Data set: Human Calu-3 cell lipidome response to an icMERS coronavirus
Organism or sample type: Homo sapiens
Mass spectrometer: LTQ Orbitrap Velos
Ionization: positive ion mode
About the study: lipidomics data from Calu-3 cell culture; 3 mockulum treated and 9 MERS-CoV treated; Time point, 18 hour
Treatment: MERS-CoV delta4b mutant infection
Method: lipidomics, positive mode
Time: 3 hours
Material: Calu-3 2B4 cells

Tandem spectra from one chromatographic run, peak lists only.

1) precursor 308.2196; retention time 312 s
308.219 100.0
291.195 31.0
290.210 9.9
273.184 11.7
263.201 4.4
255.174 3.0
245.190 4.6
193.122 5.6
175.111 2.6
165.090 4.0
163.111 2.6
155.106 2.8
137.096 3.7
109.100 2.3

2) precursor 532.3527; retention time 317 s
532.352 4.7
487.297 34.7
431.234 78.7
375.172 100.0
319.109 2.2

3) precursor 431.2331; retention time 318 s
431.227 4.7
375.172 100.0
319.109 53.6
275.102 2.2
274.099 12.0
263.046 8.1
210.950 2.3
208.953 3.4
181.065 3.2
98.984 14.8

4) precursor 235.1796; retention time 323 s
218.215 7.0
217.107 100.0
207.215 9.9
199.103 4.9
193.151 16.2
189.171 15.4
177.146 7.1
175.061 6.4
165.023 5.2
161.165 3.5
159.098 3.5
135.099 3.8
123.102 3.7
113.105 6.9

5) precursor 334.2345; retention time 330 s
317.323 21.8
316.215 100.0
305.984 4.3
299.299 5.1
298.242 5.3
292.250 4.0
260.248 4.9
251.174 11.8
250.222 4.7
247.294 3.2
233.195 3.4
224.286 7.3
179.122 3.2
122.896 4.4

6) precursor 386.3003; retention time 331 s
369.251 100.0
368.241 80.2
351.227 24.3
350.224 68.4
348.233 46.4
328.229 72.7
327.179 19.3
326.219 22.2
323.278 31.2
312.225 15.7
310.259 18.8
269.081 22.6
255.156 25.1
254.229 17.3

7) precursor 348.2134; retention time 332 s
331.186 24.8
330.305 40.6
313.254 10.8
312.335 14.1
303.170 11.0
302.134 10.8
264.210 11.4
250.189 17.1
234.142 10.6
224.172 100.0
220.197 22.1
175.126 17.9
174.106 8.1
156.152 16.1

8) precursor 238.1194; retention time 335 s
221.176 32.2
220.160 21.5
219.207 2.1
203.126 27.5
202.129 2.6
196.027 3.9
185.131 5.2
180.101 21.2
156.105 100.0

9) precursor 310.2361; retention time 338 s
310.235 100.0
293.211 53.0
292.227 9.1
275.200 64.5
265.215 2.1
257.190 6.3
247.205 5.2
239.180 1.5
229.195 3.5
170.117 2.6
163.111 1.9
159.117 1.5
135.117 1.7
109.101 3.4

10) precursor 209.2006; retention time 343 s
192.083 13.1
191.096 100.0
181.180 4.7
173.101 10.2
168.003 4.9
167.179 5.2
163.101 10.3
153.149 5.6
151.042 13.4
149.041 34.3
134.992 10.5
133.011 4.5
123.009 29.7
113.038 6.2

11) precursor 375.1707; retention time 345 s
375.172 39.7
319.109 100.0
263.047 61.9

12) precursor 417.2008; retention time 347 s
409.380 21.7
400.251 41.7
399.314 100.0
385.267 26.6
381.211 19.8
375.262 17.5
373.131 31.8
371.227 14.4
359.093 21.8
357.025 40.1
332.114 37.3
329.177 16.5
296.287 43.1
177.155 15.4
